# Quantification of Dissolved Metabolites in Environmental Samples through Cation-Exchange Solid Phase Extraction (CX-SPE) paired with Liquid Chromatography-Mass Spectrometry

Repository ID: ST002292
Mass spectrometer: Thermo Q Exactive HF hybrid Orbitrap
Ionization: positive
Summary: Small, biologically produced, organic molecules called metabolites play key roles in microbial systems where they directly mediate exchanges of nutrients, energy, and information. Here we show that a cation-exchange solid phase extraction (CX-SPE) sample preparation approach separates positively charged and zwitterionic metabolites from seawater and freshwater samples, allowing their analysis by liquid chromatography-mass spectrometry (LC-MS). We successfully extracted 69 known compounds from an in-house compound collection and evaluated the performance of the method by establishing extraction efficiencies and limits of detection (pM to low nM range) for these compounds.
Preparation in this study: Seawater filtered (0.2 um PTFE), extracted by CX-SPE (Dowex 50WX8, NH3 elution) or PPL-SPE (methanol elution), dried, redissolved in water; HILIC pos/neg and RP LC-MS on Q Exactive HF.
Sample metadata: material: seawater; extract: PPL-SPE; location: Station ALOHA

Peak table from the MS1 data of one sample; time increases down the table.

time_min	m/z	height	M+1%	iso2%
3.92	318.170	2.4e4	-	-
3.92	283.129	2.0e4	-	-
3.92	127.050	1.7e4	-	-
3.94	269.035	1.1e5	-	-
3.94	430.265	6.8e4	-	-
3.94	128.071	6.0e4	-	-
3.94	182.118	3.5e4	-	-
3.94	394.234	1.9e4	-	-
3.94	392.191	1.9e4	-	-
3.94	183.113	1.7e4	-	-
3.96	180.113	2.4e4	-	-
3.96	358.234	2.1e4	-	-
3.96	506.205	1.7e4	-	-
3.97	258.279	2.5e4	-	-
3.97	206.103	2.0e4	-	-
3.97	234.185	1.9e4	-	-
3.97	145.076	1.9e4	-	-
3.99	150.091	2.2e4	-	-
3.99	103.956	1.7e4	-	-
4.00	170.045	7.3e4	-	-
4.00	152.034	3.2e4	-	-
4.00	398.994	2.6e4	-	-
4.00	126.055	2.1e4	-	-
4.00	385.197	1.9e4	-	-
4.00	251.985	1.9e4	-	-
4.00	228.098	1.8e4	-	-
4.02	207.018	4.5e4	-	-
4.02	212.164	2.0e4	-	-
4.02	410.374	1.8e4	-	-
4.03	142.098	2.6e4	-	-
4.03	235.913	2.5e4	-	-
4.03	294.134	2.4e4	-	-
4.03	168.065	2.2e4	-	-
4.05	406.056	2.0e4	-	-
4.05	293.150	1.8e4	-	-
4.07	240.123	2.6e4	-	-
4.07	578.274	2.6e4	-	-
4.07	169.097	2.3e4	-	-
4.07	288.144	2.1e4	-	-
4.08	298.176	2.6e4	-	-
